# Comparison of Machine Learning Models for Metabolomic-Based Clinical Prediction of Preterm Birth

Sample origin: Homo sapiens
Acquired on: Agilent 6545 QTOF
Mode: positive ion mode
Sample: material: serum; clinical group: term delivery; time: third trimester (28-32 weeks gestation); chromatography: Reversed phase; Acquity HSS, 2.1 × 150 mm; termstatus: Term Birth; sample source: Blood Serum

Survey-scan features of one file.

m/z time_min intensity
527.342 10.93 1.2e3
339.156 10.93 4.3e3
369.127 10.93 2.0e3
640.934 10.93 1.1e3
465.244 10.94 2.9e3
523.861 10.95 2.6e3
526.339 10.95 5.4e3
57.069 10.95 1.0e3
524.363 10.96 1.4e3
409.197 10.97 1.7e3
411.092 10.97 1.7e3
324.216 10.98 4.3e3
619.422 11.00 9.7e2
621.399 11.00 2.8e3
315.228 11.01 1.1e3
618.921 11.01 1.3e3
379.186 11.03 5.6e3
409.265 11.03 2.5e3
354.263 11.04 1.6e3
309.205 11.04 1.1e3
353.207 11.04 1.3e3
504.827 11.05 2.9e3
501.848 11.06 2.5e3
795.542 11.06 2.0e3
409.767 11.06 1.3e3
605.422 11.07 1.2e3
503.353 11.07 1.1e3
504.326 11.09 5.5e3
327.228 11.09 1.6e3
502.349 11.09 1.3e3
596.908 11.09 1.6e3
331.222 11.09 1.3e3
459.327 11.10 1.8e3
319.223 11.11 1.5e3
599.386 11.11 3.0e3
415.301 11.12 2.6e3
327.249 11.12 5.2e3
599.887 11.13 2.1e3
283.223 11.13 5.2e3
597.409 11.13 1.1e3
371.275 11.14 3.3e3
186.583 11.14 1.5e3
124.964 11.17 1.2e3
482.814 11.20 2.3e3
480.336 11.20 1.1e3
577.373 11.21 3.1e3
751.516 11.21 1.9e3
574.895 11.22 1.6e3
482.313 11.22 4.8e3
479.835 11.22 2.0e3
361.176 11.22 1.5e3
297.239 11.22 1.2e3
581.364 11.24 2.2e3
672.433 11.24 1.1e3
577.874 11.25 1.9e3
659.374 11.25 1.6e3
672.934 11.28 9.0e2
349.176 11.29 1.2e3
391.186 11.29 8.7e2
479.259 11.30 1.1e3
211.111 11.31 1.0e3
223.987 11.32 9.8e2
439.187 11.32 1.6e3
331.223 11.33 9.5e2
509.307 11.34 2.3e3
361.176 11.35 1.5e3
321.239 11.35 1.3e3
91.007 11.35 1.2e3
375.249 11.35 9.3e2
460.299 11.35 2.9e3
457.821 11.35 1.3e3
555.359 11.36 2.9e3
409.254 11.38 8.1e2
552.881 11.39 1.7e3
650.420 11.39 1.4e3
707.489 11.40 1.1e3
524.369 11.40 8.1e2
271.166 11.42 1.6e3
313.213 11.45 3.8e3
605.421 11.45 9.7e2
479.260 11.45 3.8e3
327.228 11.46 1.2e3
533.848 11.46 1.5e3
723.427 11.48 1.3e3
531.370 11.48 9.9e2
628.908 11.49 9.7e2
561.395 11.49 1.1e3
533.346 11.50 2.3e3
530.869 11.51 1.4e3
182.961 11.51 1.0e3
353.171 11.51 1.1e3
325.212 11.52 1.4e3
628.406 11.52 1.4e3
517.369 11.53 1.1e3
438.286 11.53 1.7e3
201.975 11.55 1.2e3
473.343 11.55 1.2e3
233.189 11.56 9.0e2
118.122 11.56 1.4e3
429.317 11.56 8.9e2
603.915 11.60 8.2e2
512.502 11.61 2.7e3
513.505 11.62 1.0e3
511.333 11.64 2.1e3
606.393 11.64 1.3e3
508.856 11.64 1.2e3
606.895 11.67 8.5e2
228.232 11.69 2.4e3
549.338 11.72 1.8e3
493.275 11.73 3.1e3
105.953 11.74 1.6e3
489.320 11.76 1.4e3
297.239 11.77 2.2e3
341.265 11.77 1.2e3
315.228 11.77 1.3e3
584.380 11.77 1.3e3
385.290 11.78 8.1e2
199.169 11.78 2.3e3
486.842 11.78 9.6e2
332.278 11.79 1.4e3
111.116 11.80 1.6e3
313.233 11.85 1.3e3
359.149 11.85 9.3e2
103.955 11.88 4.1e3
562.869 11.88 8.7e2
562.367 11.91 1.1e3
347.194 11.93 9.2e2
335.150 11.93 4.1e3
466.533 11.93 2.5e3
279.231 11.93 1.1e3
467.307 11.97 8.4e2
146.980 11.98 6.5e3
540.533 12.00 3.9e3
311.254 12.01 2.5e3
355.280 12.01 1.7e3
489.353 12.03 2.2e3
498.377 12.03 1.1e3
476.305 12.03 9.9e2
460.362 12.04 6.9e3
509.380 12.04 1.4e3
751.458 12.04 1.1e3
497.282 12.04 9.3e2
415.304 12.04 1.8e3
397.292 12.04 9.6e2
475.302 12.05 3.5e3
432.330 12.05 2.3e3
394.148 12.05 9.3e2
527.255 12.06 2.1e3
90.976 12.06 1.7e3
533.379 12.06 1.6e3
421.109 12.06 9.8e2
226.951 12.06 3.2e3
140.067 12.06 1.6e3
326.161 12.06 1.3e3
537.338 12.07 2.3e3
795.484 12.07 1.0e3
475.337 12.07 9.3e2
575.410 12.07 9.0e2
485.111 12.07 3.0e3
508.295 12.07 8.7e2
507.363 12.08 8.3e2
507.291 12.10 3.6e3
531.381 12.11 1.2e3
530.366 12.11 1.4e3
487.358 12.12 1.1e3
443.332 12.14 1.0e3
124.087 12.18 2.1e3
329.246 12.20 3.3e3
123.091 12.21 2.2e3
373.210 12.24 5.6e3
563.353 12.24 2.2e3
509.380 12.25 3.1e3
441.198 12.25 2.5e3
140.068 12.25 1.7e3
531.362 12.25 9.1e2
311.150 12.26 3.7e3
90.976 12.27 1.1e3
481.348 12.28 1.9e3
379.138 12.28 1.7e3
535.395 12.28 1.0e3
355.175 12.30 8.3e2
520.580 12.31 1.2e3
490.351 12.32 3.2e3
467.275 12.32 1.6e3
832.575 12.34 9.1e2
809.500 12.35 2.8e3
429.153 12.36 1.6e3
451.300 12.36 1.2e3
365.159 12.36 9.7e2
305.246 12.37 3.6e3
349.210 12.37 2.2e3
417.197 12.37 1.1e3
508.579 12.38 9.3e2
381.203 12.40 1.6e3
101.964 12.42 9.8e2
115.964 12.43 1.1e3
186.980 12.44 3.1e3
85.941 12.44 1.1e3
98.961 12.44 5.0e3
99.968 12.44 2.7e3
140.995 12.44 1.7e3
682.361 12.44 8.7e2
143.959 12.45 5.1e3
100.956 12.45 1.9e3
139.988 12.45 1.6e3
243.884 12.45 1.1e3
114.956 12.45 1.1e3
145.954 12.45 2.1e3
568.564 12.46 1.2e3
126.967 12.46 1.1e3
548.392 12.47 1.7e3
451.301 12.48 2.4e3
525.317 12.48 4.2e3
405.153 12.49 2.1e3
343.220 12.49 1.4e3
140.067 12.49 2.7e3
707.375 12.49 1.2e3
529.346 12.49 9.8e2
398.262 12.49 8.5e2
463.337 12.50 4.7e3
489.353 12.50 3.6e3
559.394 12.50 3.4e3
485.320 12.50 2.5e3
90.976 12.50 2.3e3
281.247 12.50 1.9e3
325.210 12.50 1.6e3
511.335 12.50 1.6e3
507.364 12.50 1.4e3
513.352 12.50 1.3e3
393.197 12.50 1.3e3
491.368 12.50 9.5e2
425.135 12.50 9.1e2
437.192 12.50 1.8e3
353.264 12.50 1.1e3
341.159 12.50 1.1e3
530.439 12.50 8.6e2
579.359 12.51 1.8e3
461.322 12.51 9.2e2
475.338 12.51 9.0e2
515.368 12.51 8.4e2
340.165 12.51 1.4e3
523.599 12.52 5.1e3
531.362 12.52 4.6e3
561.410 12.52 1.7e3
553.343 12.52 1.6e3
487.338 12.53 3.3e3
381.203 12.56 1.3e3
477.353 12.57 1.1e3
101.964 12.60 8.1e2
465.353 12.60 9.8e2
548.611 12.60 8.5e2
98.961 12.61 4.2e3
143.959 12.62 4.6e3
186.980 12.62 2.8e3
140.995 12.62 1.6e3
126.967 12.62 9.5e2
99.968 12.63 2.1e3
139.987 12.63 1.5e3
115.963 12.64 8.9e2
243.883 12.65 1.3e3
536.611 12.66 8.1e2
284.910 12.68 8.8e2
460.267 12.72 1.6e3
363.181 12.74 3.7e3
535.322 12.78 1.2e3
558.398 12.79 1.4e3
552.633 12.83 1.0e3
502.388 12.85 1.1e3
437.322 12.85 1.0e3
469.387 12.90 2.8e3
514.445 12.91 2.0e3
521.418 12.92 1.2e3
582.205 12.95 1.2e3
584.486 12.96 1.5e3
559.129 12.96 8.3e2
513.351 12.97 5.4e3
605.375 12.97 1.3e3
535.333 12.97 1.2e3
537.411 12.98 5.6e3
559.394 12.98 3.2e3
541.384 12.98 2.2e3
543.398 12.98 9.3e2
591.385 12.98 1.9e3
107.966 12.98 1.5e3
607.390 12.99 5.5e3
489.353 12.99 2.6e3
509.379 12.99 2.2e3
140.067 12.99 2.2e3
437.192 12.99 1.8e3
531.362 12.99 1.3e3
90.976 12.99 3.2e3
586.502 12.99 1.7e3
511.335 12.99 1.3e3
675.377 12.99 9.6e2
226.951 13.00 6.3e3
515.368 13.00 1.6e3
493.324 13.00 1.1e3
517.384 13.00 9.8e2
158.964 13.01 3.2e3
539.367 13.02 9.3e2
395.219 13.05 4.4e3
514.445 13.08 2.5e3
184.985 13.08 3.4e3
98.961 13.08 2.0e3
90.507 13.08 9.4e2
143.959 13.09 1.9e3
186.980 13.09 1.4e3
105.953 13.09 1.1e3
99.968 13.09 1.0e3
103.955 13.09 2.7e3
406.328 13.11 4.0e3
140.068 13.12 2.2e3
535.333 13.12 1.8e3
457.325 13.12 9.4e2
489.353 13.13 1.5e3
561.410 13.13 9.2e2
543.399 13.13 8.6e2
90.976 13.13 2.8e3
535.395 13.14 1.6e3
557.378 13.14 1.2e3
493.325 13.14 1.0e3
541.384 13.14 1.5e3
615.457 13.14 1.4e3
517.384 13.14 1.3e3
617.472 13.14 1.3e3
589.442 13.15 1.4e3
243.941 13.15 1.9e3
607.391 13.16 4.6e3
675.377 13.16 1.0e3
586.502 13.16 9.7e2
539.366 13.16 9.1e2
381.211 13.18 1.0e3
382.203 13.20 2.0e3
339.181 13.20 1.9e3
380.208 13.20 5.7e3
407.169 13.21 9.5e2
460.267 13.25 1.6e3
146.980 13.51 6.8e3
105.953 13.65 1.6e3
103.955 13.89 4.1e3
365.134 13.94 1.5e3
382.223 14.11 8.7e2
617.473 14.12 1.6e3
542.476 14.12 1.4e3
519.400 14.13 2.2e3
441.403 14.23 1.0e3
418.327 14.24 1.0e3
413.264 14.44 9.9e2
393.296 14.52 1.4e3
124.087 14.58 1.6e3
585.268 14.61 4.7e3
299.138 14.61 1.1e3
584.261 14.62 1.0e3
102.954 14.71 1.0e3
494.564 14.72 8.5e2
338.341 14.72 6.2e3
185.988 14.72 1.9e3
113.947 14.72 9.6e2
243.884 14.73 6.7e3
203.971 14.74 5.9e3
115.964 14.74 4.5e3
57.934 14.74 1.5e3
126.967 14.74 4.2e3
284.910 14.74 4.0e3
162.944 14.74 1.6e3
70.495 14.74 1.1e3
85.941 14.75 5.0e3
117.959 14.75 2.0e3
92.006 14.75 1.6e3
78.999 14.75 1.5e3
125.972 14.75 1.1e3
101.964 14.76 3.7e3
87.936 14.76 2.2e3
92.503 14.76 2.1e3
84.945 14.76 2.0e3
128.962 14.76 1.8e3
205.968 14.76 9.6e2
75.945 14.76 8.6e2
139.988 14.76 6.9e3
114.956 14.76 5.6e3
124.964 14.76 3.7e3
116.952 14.76 2.3e3
286.905 14.76 1.6e3
71.990 14.76 1.4e3
141.983 14.77 2.6e3
138.980 14.77 2.1e3
111.020 14.77 1.1e3
160.949 14.77 3.6e3
142.991 14.77 2.9e3
91.008 14.77 2.4e3
252.972 14.78 9.9e2
317.268 14.86 1.4e3
281.247 14.87 2.4e3
653.426 14.87 1.9e3
619.489 14.87 1.9e3
90.507 15.08 3.6e3
619.488 15.08 9.6e2
122.053 16.88 3.9e3
118.122 17.97 8.2e2
